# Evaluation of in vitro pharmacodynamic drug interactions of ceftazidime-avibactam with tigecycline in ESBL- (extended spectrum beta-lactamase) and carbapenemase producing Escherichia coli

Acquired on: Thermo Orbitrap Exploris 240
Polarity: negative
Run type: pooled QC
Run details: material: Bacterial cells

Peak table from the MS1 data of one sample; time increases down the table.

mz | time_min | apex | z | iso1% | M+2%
117.021 | 0.33 | 9.8e4 | - | - | -
84.029 | 0.33 | 8.6e4 | - | - | -
61.018 | 0.34 | 1.9e6 | - | - | -
154.943 | 0.40 | 1.2e6 | - | - | -
109.041 | 0.40 | 1.1e6 | - | - | -
114.936 | 0.40 | 9.7e5 | - | - | -
66.010 | 0.40 | 9.1e5 | - | - | -
91.030 | 0.40 | 8.9e5 | - | - | -
107.036 | 0.40 | 7.4e5 | - | - | -
92.026 | 0.40 | 6.6e5 | - | - | -
132.057 | 0.40 | 6.4e5 | 1 | 9 | -
124.052 | 0.40 | 6.4e5 | - | - | -
156.941 | 0.40 | 6.1e5 | - | - | -
68.014 | 0.40 | 5.8e5 | - | - | -
90.010 | 0.40 | 5.2e5 | - | - | -
171.068 | 0.40 | 4.9e5 | - | - | -
131.036 | 0.40 | 4.8e5 | - | - | -
120.057 | 0.40 | 4.5e5 | - | - | -
116.935 | 0.40 | 4.5e5 | - | - | -
147.947 | 0.40 | 4.2e5 | - | - | -
159.068 | 0.40 | 4.1e5 | 1 | 9 | -
121.052 | 0.40 | 4.0e5 | - | - | -
205.867 | 0.40 | 4.0e5 | - | - | -
203.869 | 0.40 | 3.8e5 | - | - | -
133.052 | 0.40 | 3.7e5 | - | - | -
194.949 | 0.40 | 3.6e5 | - | - | -
118.041 | 0.40 | 3.4e5 | - | - | -
65.999 | 0.40 | 3.1e5 | - | - | -
243.875 | 0.40 | 3.1e5 | - | - | -
69.010 | 0.40 | 2.9e5 | - | - | -
136.052 | 0.40 | 2.9e5 | - | - | -
148.052 | 0.40 | 2.8e5 | - | - | -
122.036 | 0.40 | 2.6e5 | - | - | -
105.046 | 0.40 | 2.6e5 | - | - | -
172.063 | 0.40 | 2.5e5 | - | - | -
96.057 | 0.40 | 2.5e5 | - | - | -
283.907 | 0.40 | 2.4e5 | - | - | -
117.021 | 0.40 | 2.4e5 | - | - | -
252.841 | 0.40 | 2.3e5 | - | - | -
147.068 | 0.40 | 2.3e5 | - | - | -
134.036 | 0.40 | 2.3e5 | - | - | -
254.839 | 0.40 | 2.3e5 | - | - | -
134.073 | 0.40 | 2.2e5 | - | - | -
285.905 | 0.40 | 2.1e5 | - | - | -
150.067 | 0.40 | 2.0e5 | - | - | -
116.026 | 0.40 | 2.0e5 | - | - | -
138.067 | 0.40 | 2.0e5 | - | - | -
149.945 | 0.40 | 1.8e5 | - | - | -
225.090 | 0.40 | 1.7e5 | - | - | -
144.057 | 0.40 | 1.7e5 | - | - | -
107.025 | 0.40 | 1.7e5 | - | - | -
196.947 | 0.40 | 1.7e5 | - | - | -
93.010 | 0.40 | 1.7e5 | - | - | -
94.005 | 0.40 | 1.7e5 | - | - | -
93.021 | 0.40 | 1.6e5 | - | - | -
161.083 | 0.40 | 1.6e5 | - | - | -
146.073 | 0.40 | 1.6e5 | - | - | -
233.985 | 0.40 | 1.6e5 | - | - | -
162.068 | 0.40 | 1.6e5 | - | - | -
184.063 | 0.40 | 1.5e5 | - | - | -
135.068 | 0.40 | 1.5e5 | - | - | -
108.057 | 0.40 | 1.5e5 | - | - | -
158.047 | 0.40 | 1.4e5 | - | - | -
160.063 | 0.40 | 1.4e5 | - | - | -
104.026 | 0.40 | 1.4e5 | - | - | -
103.957 | 0.40 | 1.4e5 | - | - | -
174.079 | 0.40 | 1.3e5 | - | - | -
149.047 | 0.40 | 1.3e5 | - | - | -
81.046 | 0.40 | 1.2e5 | - | - | -
234.980 | 0.40 | 1.1e5 | - | - | -
130.931 | 0.40 | 1.1e5 | - | - | -
161.047 | 0.40 | 1.1e5 | - | - | -
187.063 | 0.40 | 1.1e5 | - | - | -
236.879 | 0.40 | 1.1e5 | - | - | -
195.969 | 0.40 | 1.0e5 | - | - | -
256.837 | 0.40 | 1.0e5 | - | - | -
188.094 | 0.40 | 9.7e4 | - | - | -
120.020 | 0.40 | 9.7e4 | - | - | -
160.052 | 0.40 | 9.6e4 | - | - | -
158.073 | 0.40 | 9.5e4 | - | - | -
156.057 | 0.40 | 9.4e4 | - | - | -
137.036 | 0.40 | 9.4e4 | - | - | -
94.041 | 0.40 | 9.1e4 | - | - | -
68.025 | 0.40 | 9.0e4 | - | - | -
216.089 | 0.40 | 8.8e4 | - | - | -
118.005 | 0.40 | 8.8e4 | - | - | -
148.063 | 0.40 | 8.5e4 | - | - | -
67.030 | 0.41 | 5.0e5 | - | - | -
108.020 | 0.41 | 1.7e5 | - | - | -
61.988 | 0.45 | 2.0e6 | - | - | -
85.030 | 0.45 | 2.7e5 | - | - | -
121.030 | 0.45 | 9.2e4 | - | - | -
90.010 | 0.52 | 5.1e5 | - | - | -
68.014 | 0.53 | 5.6e5 | - | - | -
66.010 | 0.53 | 4.7e5 | - | - | -
104.026 | 0.53 | 1.6e5 | - | - | -
93.010 | 0.53 | 1.3e5 | - | - | -
114.936 | 0.54 | 5.3e5 | - | - | -
116.935 | 0.55 | 2.5e5 | - | - | -
203.869 | 0.55 | 2.0e5 | - | - | -
205.867 | 0.55 | 1.5e5 | - | - | -
121.030 | 0.56 | 9.4e4 | - | - | -
107.036 | 0.61 | 5.7e5 | 1 | 5 | -
145.052 | 0.61 | 5.6e5 | 1 | 7 | -
90.010 | 0.61 | 3.6e5 | - | - | -
131.036 | 0.61 | 3.4e5 | - | - | -
137.036 | 0.61 | 1.2e5 | - | - | -
89.015 | 0.61 | 8.6e4 | - | - | -
136.863 | 0.64 | 3.0e5 | - | - | -
85.030 | 0.64 | 2.6e5 | - | - | -
213.090 | 0.64 | 2.5e5 | - | - | -
185.083 | 0.64 | 1.5e5 | - | - | -
216.089 | 0.64 | 9.8e4 | - | - | -
252.100 | 0.64 | 8.9e4 | - | - | -
171.068 | 0.65 | 4.9e5 | - | - | -
132.057 | 0.65 | 4.9e5 | - | - | -
186.079 | 0.65 | 3.5e5 | - | - | -
173.083 | 0.65 | 2.0e5 | - | - | -
225.090 | 0.65 | 1.7e5 | - | - | -
200.094 | 0.65 | 1.6e5 | - | - | -
232.764 | 0.66 | 2.3e5 | - | - | -
275.011 | 0.66 | 1.8e5 | - | - | -
212.094 | 0.66 | 1.7e5 | - | - | -
177.078 | 0.66 | 1.4e5 | - | - | -
234.761 | 0.66 | 1.3e5 | - | - | -
205.073 | 0.66 | 1.2e5 | - | - | -
697.556 | 0.68 | 5.6e5 | 1 | 48 | -
136.863 | 0.68 | 5.1e5 | - | - | -
727.566 | 0.68 | 4.7e5 | 1 | 44 | -
683.540 | 0.68 | 3.2e5 | 1 | 56 | -
625.505 | 0.68 | 3.0e5 | 1 | 41 | -
485.069 | 0.68 | 2.1e5 | - | - | -
609.558 | 0.68 | 2.1e5 | 1 | 57 | 47
569.473 | 0.68 | 1.7e5 | - | - | -
726.558 | 0.68 | 1.6e5 | - | - | -
651.605 | 0.68 | 1.6e5 | - | - | -
61.018 | 0.69 | 2.1e6 | - | - | -
165.041 | 0.69 | 1.7e6 | - | - | -
623.573 | 0.69 | 1.2e6 | 1 | 38 | -
489.278 | 0.69 | 8.7e5 | - | - | -
567.511 | 0.69 | 8.2e5 | 1 | 38 | 25
134.866 | 0.69 | 7.2e5 | - | - | -
366.338 | 0.69 | 6.6e5 | 1 | 32 | -
581.526 | 0.69 | 5.5e5 | 1 | 35 | -
393.375 | 0.69 | 4.5e5 | 1 | 34 | -
539.480 | 0.69 | 3.3e5 | - | - | -
351.233 | 0.69 | 2.5e5 | - | - | -
701.530 | 0.69 | 2.4e5 | - | - | -
314.078 | 0.69 | 2.3e5 | - | - | -
609.522 | 0.69 | 2.2e5 | - | - | -
463.452 | 0.69 | 2.1e5 | - | - | -
513.489 | 0.69 | 2.1e5 | - | - | -
477.468 | 0.69 | 1.8e5 | - | - | -
571.497 | 0.69 | 1.8e5 | - | - | -
338.307 | 0.69 | 1.8e5 | - | - | -
315.076 | 0.69 | 1.8e5 | - | - | -
653.535 | 0.69 | 1.7e5 | - | - | -
598.516 | 0.69 | 1.7e5 | - | - | -
352.323 | 0.69 | 1.6e5 | - | - | -
499.401 | 0.69 | 1.5e5 | - | - | -
651.520 | 0.69 | 1.5e5 | - | - | -
641.090 | 0.69 | 1.4e5 | - | - | -
553.495 | 0.69 | 1.3e5 | - | - | -
425.307 | 0.70 | 2.2e6 | 1 | 28 | -
157.124 | 0.70 | 1.8e6 | 1 | 11 | -
493.499 | 0.70 | 1.6e6 | 1 | 42 | 9
423.421 | 0.70 | 1.6e6 | 1 | 29 | -
449.437 | 0.70 | 1.5e6 | 1 | 27 | -
491.484 | 0.70 | 1.4e6 | 1 | 36 | -
465.468 | 0.70 | 1.2e6 | 1 | 33 | -
535.546 | 0.70 | 1.1e6 | 1 | 32 | -
396.219 | 0.70 | 9.9e5 | 1 | 29 | -
310.275 | 0.70 | 8.6e5 | 1 | 21 | -
507.515 | 0.70 | 7.8e5 | 1 | 38 | -
92.026 | 0.70 | 7.7e5 | - | - | -
90.010 | 0.70 | 7.2e5 | - | - | -
443.248 | 0.70 | 6.6e5 | 1 | 22 | -
577.593 | 0.70 | 6.5e5 | 1 | 43 | -
533.531 | 0.70 | 6.0e5 | 1 | 34 | -
549.561 | 0.70 | 5.8e5 | 1 | 40 | -
428.375 | 0.70 | 5.5e5 | 1 | 36 | -
575.577 | 0.70 | 4.2e5 | 1 | 47 | -
396.349 | 0.70 | 4.1e5 | - | - | -
435.421 | 0.70 | 3.9e5 | - | - | -
465.432 | 0.70 | 3.8e5 | - | - | -
120.057 | 0.70 | 3.8e5 | - | - | -
619.640 | 0.70 | 3.5e5 | 1 | 55 | -
65.999 | 0.70 | 3.5e5 | - | - | -
133.052 | 0.70 | 3.3e5 | - | - | -
471.442 | 0.70 | 3.2e5 | - | - | -
386.328 | 0.70 | 3.0e5 | - | - | -
121.052 | 0.70 | 2.9e5 | - | - | -
116.026 | 0.70 | 2.9e5 | - | - | -
591.608 | 0.70 | 2.7e5 | - | - | -
412.380 | 0.70 | 2.7e5 | - | - | -
116.935 | 0.70 | 2.7e5 | - | - | -
296.260 | 0.70 | 2.6e5 | - | - | -
555.536 | 0.70 | 2.4e5 | - | - | -
395.263 | 0.70 | 2.4e5 | - | - | -
401.364 | 0.70 | 2.4e5 | - | - | -
437.437 | 0.70 | 2.4e5 | - | - | -
399.348 | 0.70 | 2.4e5 | - | - | -
507.479 | 0.70 | 2.4e5 | - | - | -
313.286 | 0.70 | 2.4e5 | - | - | -
134.036 | 0.70 | 2.3e5 | - | - | -
442.391 | 0.70 | 2.1e5 | - | - | -
501.417 | 0.70 | 2.1e5 | - | - | -
511.448 | 0.70 | 2.1e5 | - | - | -
617.624 | 0.70 | 2.1e5 | - | - | -
479.484 | 0.70 | 2.1e5 | - | - | -
96.057 | 0.70 | 2.1e5 | - | - | -
443.411 | 0.70 | 2.0e5 | - | - | -
429.359 | 0.70 | 1.9e5 | - | - | -
661.686 | 0.70 | 1.8e5 | - | - | -
471.406 | 0.70 | 1.7e5 | - | - | -
384.349 | 0.70 | 1.7e5 | - | - | -
543.464 | 0.70 | 1.7e5 | - | - | -
483.406 | 0.70 | 1.7e5 | - | - | -
397.239 | 0.70 | 1.6e5 | - | - | -
441.396 | 0.70 | 1.6e5 | - | - | -
417.359 | 0.70 | 1.6e5 | - | - | -
270.208 | 0.70 | 1.5e5 | - | - | -
525.489 | 0.70 | 1.5e5 | - | - | -
250.145 | 0.71 | 2.1e6 | 1 | 19 | -
419.230 | 0.71 | 1.3e6 | - | - | -
313.079 | 0.71 | 1.3e6 | - | - | -
455.317 | 0.71 | 1.2e6 | 1 | 32 | -
233.191 | 0.71 | 9.0e5 | - | - | -
351.327 | 0.71 | 7.6e5 | 1 | 28 | -
453.395 | 0.71 | 7.0e5 | - | - | -
481.333 | 0.71 | 6.1e5 | 1 | 33 | -
381.338 | 0.71 | 5.5e5 | - | - | -
395.390 | 0.71 | 5.3e5 | - | - | -
401.328 | 0.71 | 4.6e5 | - | - | -
406.235 | 0.71 | 4.5e5 | - | - | -
372.313 | 0.71 | 4.4e5 | - | - | -
408.206 | 0.71 | 3.8e5 | - | - | -
379.359 | 0.71 | 3.8e5 | - | - | -
428.338 | 0.71 | 3.4e5 | - | - | -
385.333 | 0.71 | 3.2e5 | - | - | -
236.105 | 0.71 | 3.1e5 | - | - | -
443.375 | 0.71 | 3.0e5 | - | - | -
341.180 | 0.71 | 2.9e5 | - | - | -
387.349 | 0.71 | 2.8e5 | - | - | -
457.354 | 0.71 | 2.5e5 | - | - | -
403.307 | 0.71 | 2.5e5 | - | - | -
343.322 | 0.71 | 2.4e5 | - | - | -
347.227 | 0.71 | 2.3e5 | - | - | -
387.312 | 0.71 | 2.1e5 | - | - | -
415.344 | 0.71 | 2.0e5 | - | - | -
220.147 | 0.71 | 1.9e5 | - | - | -
282.244 | 0.71 | 1.8e5 | - | - | -
549.525 | 0.71 | 1.8e5 | - | - | -
400.344 | 0.71 | 1.8e5 | - | - | -
527.468 | 0.71 | 1.8e5 | - | - | -
487.437 | 0.71 | 1.6e5 | - | - | -
441.359 | 0.71 | 1.5e5 | - | - | -
182.955 | 0.71 | 9.8e4 | - | - | -
417.323 | 0.72 | 1.1e6 | - | - | -
389.292 | 0.72 | 8.6e5 | 1 | 38 | -
412.344 | 0.72 | 6.4e5 | - | - | -
349.242 | 0.72 | 5.8e5 | - | - | -
415.307 | 0.72 | 5.6e5 | - | - | -
320.162 | 0.72 | 4.6e5 | - | - | -
408.215 | 0.72 | 4.0e5 | - | - | -
437.241 | 0.72 | 3.6e5 | - | - | -
338.315 | 0.72 | 3.2e5 | - | - | -
410.328 | 0.72 | 2.8e5 | - | - | -
714.579 | 0.72 | 2.8e5 | - | - | -
403.343 | 0.72 | 2.7e5 | - | - | -
490.281 | 0.72 | 2.5e5 | - | - | -
370.297 | 0.72 | 2.4e5 | - | - | -
761.496 | 0.72 | 2.2e5 | - | - | -
413.291 | 0.72 | 2.1e5 | - | - | -
426.359 | 0.72 | 2.1e5 | - | - | -
429.396 | 0.72 | 2.1e5 | - | - | -
404.239 | 0.72 | 1.5e5 | - | - | -
221.155 | 0.73 | 1.6e6 | 1 | 22 | -
353.216 | 0.73 | 1.4e6 | 1 | 21 | -
107.036 | 0.73 | 9.6e5 | - | - | -
353.343 | 0.73 | 8.9e5 | 1 | 34 | -
714.452 | 0.73 | 7.7e5 | 1 | 50 | -
298.166 | 0.73 | 5.8e5 | - | - | -
381.247 | 0.73 | 5.3e5 | - | - | -
317.140 | 0.73 | 5.3e5 | - | - | -
361.188 | 0.73 | 5.2e5 | - | - | -
423.385 | 0.73 | 4.3e5 | - | - | -
417.251 | 0.73 | 4.0e5 | - | - | -
623.598 | 0.73 | 4.0e5 | - | - | -
246.150 | 0.73 | 3.7e5 | - | - | -
375.276 | 0.73 | 3.2e5 | - | - | -
247.171 | 0.73 | 3.2e5 | - | - | -
387.276 | 0.73 | 2.9e5 | - | - | -
295.166 | 0.73 | 2.6e5 | - | - | -
95.025 | 0.73 | 2.2e5 | - | - | -
219.176 | 0.73 | 2.1e5 | - | - | -
327.164 | 0.73 | 2.0e5 | - | - | -
428.208 | 0.73 | 2.0e5 | - | - | -
471.311 | 0.73 | 1.9e5 | - | - | -
485.385 | 0.73 | 1.8e5 | - | - | -
379.253 | 0.74 | 1.8e6 | - | - | -
381.232 | 0.74 | 1.6e6 | 1 | 21 | -
658.516 | 0.74 | 1.5e6 | 1 | 36 | -
321.211 | 0.74 | 1.3e6 | - | - | -
309.280 | 0.74 | 1.2e6 | - | - | -
167.144 | 0.74 | 9.6e5 | - | - | -
700.436 | 0.74 | 8.8e5 | 1 | 43 | -
402.232 | 0.74 | 7.9e5 | - | - | -
425.258 | 0.74 | 7.7e5 | - | - | -
328.184 | 0.74 | 6.9e5 | - | - | -
322.166 | 0.74 | 5.8e5 | - | - | -
301.166 | 0.74 | 5.7e5 | - | - | -
329.270 | 0.74 | 4.3e5 | - | - | -
388.225 | 0.74 | 4.2e5 | - | - | -
489.324 | 0.74 | 4.1e5 | - | - | -
357.302 | 0.74 | 3.8e5 | - | - | -
421.300 | 0.74 | 3.5e5 | - | - | -
529.317 | 0.74 | 3.4e5 | - | - | -
224.028 | 0.74 | 3.0e5 | - | - | -
373.260 | 0.74 | 2.8e5 | - | - | -
435.225 | 0.74 | 2.5e5 | - | - | -
365.268 | 0.74 | 2.3e5 | - | - | -
395.354 | 0.74 | 2.0e5 | - | - | -
223.029 | 0.75 | 2.2e6 | - | - | -
337.311 | 0.75 | 1.4e6 | - | - | -
410.222 | 0.75 | 1.3e6 | - | - | -
134.895 | 0.75 | 1.2e6 | - | - | -
301.217 | 0.75 | 9.8e5 | - | - | -
567.536 | 0.75 | 8.5e5 | - | - | -
254.140 | 0.75 | 8.2e5 | - | - | -
191.108 | 0.75 | 7.2e5 | - | - | -
240.059 | 0.75 | 7.1e5 | - | - | -
403.235 | 0.75 | 6.2e5 | - | - | -
640.399 | 0.75 | 5.4e5 | - | - | -
377.237 | 0.75 | 5.2e5 | - | - | -
241.057 | 0.75 | 5.0e5 | - | - | -
317.270 | 0.75 | 5.0e5 | - | - | -
656.500 | 0.75 | 4.7e5 | - | - | -
365.237 | 0.75 | 4.4e5 | - | - | -
425.364 | 0.75 | 4.3e5 | - | - | -
136.892 | 0.75 | 3.9e5 | - | - | -
212.835 | 0.75 | 3.9e5 | - | - | -
359.281 | 0.75 | 3.7e5 | - | - | -
657.504 | 0.75 | 3.4e5 | - | - | -
412.219 | 0.75 | 3.4e5 | - | - | -
345.229 | 0.75 | 3.3e5 | - | - | -
420.234 | 0.75 | 2.7e5 | - | - | -
154.064 | 0.75 | 2.7e5 | - | - | -
403.271 | 0.75 | 2.5e5 | - | - | -
234.150 | 0.75 | 1.9e5 | - | - | -
353.201 | 0.76 | 2.0e6 | 1 | 20 | -
118.904 | 0.76 | 1.8e6 | - | - | -
249.150 | 0.76 | 1.6e6 | - | - | -
539.505 | 0.76 | 1.5e6 | 1 | 33 | -
397.227 | 0.76 | 8.6e5 | - | - | -
63.809 | 0.76 | 6.1e5 | - | - | -
565.520 | 0.76 | 6.0e5 | - | - | -
686.420 | 0.76 | 5.9e5 | - | - | -
225.150 | 0.76 | 5.9e5 | - | - | -
461.294 | 0.76 | 5.1e5 | - | - | -
355.322 | 0.76 | 5.0e5 | - | - | -
301.239 | 0.76 | 4.9e5 | - | - | -
70.817 | 0.76 | 4.7e5 | - | - | -
314.161 | 0.76 | 4.7e5 | - | - | -
441.253 | 0.76 | 4.2e5 | - | - | -
303.233 | 0.76 | 4.0e5 | - | - | -
417.212 | 0.76 | 3.5e5 | - | - | -
329.234 | 0.76 | 2.6e5 | - | - | -
259.228 | 0.76 | 2.3e5 | - | - | -
439.380 | 0.76 | 2.0e5 | - | - | -
116.907 | 0.77 | 1.8e6 | - | - | -
351.221 | 0.77 | 1.8e6 | 1 | 12 | -
630.485 | 0.77 | 1.7e6 | 1 | 39 | -
537.489 | 0.77 | 8.1e5 | 1 | 52 | -
337.185 | 0.77 | 7.7e5 | - | - | -
225.796 | 0.77 | 6.8e5 | - | - | -
403.250 | 0.77 | 6.5e5 | - | - | -
469.284 | 0.77 | 4.1e5 | - | - | -
183.011 | 0.77 | 3.7e5 | - | - | -
666.452 | 0.77 | 3.2e5 | - | - | -
375.312 | 0.77 | 3.1e5 | - | - | -
595.566 | 0.77 | 3.1e5 | - | - | -
333.265 | 0.77 | 3.0e5 | - | - | -
680.467 | 0.77 | 2.9e5 | - | - | -
333.229 | 0.77 | 2.6e5 | - | - | -
333.208 | 0.77 | 2.5e5 | - | - | -
310.283 | 0.77 | 2.5e5 | - | - | -
70.313 | 0.77 | 2.1e5 | - | - | -
397.333 | 0.77 | 2.0e5 | - | - | -
511.473 | 0.78 | 1.3e6 | - | - | -
353.307 | 0.78 | 8.6e5 | - | - | -
509.457 | 0.78 | 6.5e5 | - | - | -
628.469 | 0.78 | 4.8e5 | - | - | -
125.900 | 0.78 | 4.4e5 | - | - | -
299.202 | 0.78 | 4.1e5 | - | - | -
195.078 | 0.78 | 3.6e5 | - | - | -
303.182 | 0.78 | 3.5e5 | - | - | -
389.255 | 0.78 | 3.4e5 | - | - | -
285.171 | 0.78 | 3.2e5 | - | - | -
341.306 | 0.78 | 3.1e5 | - | - | -
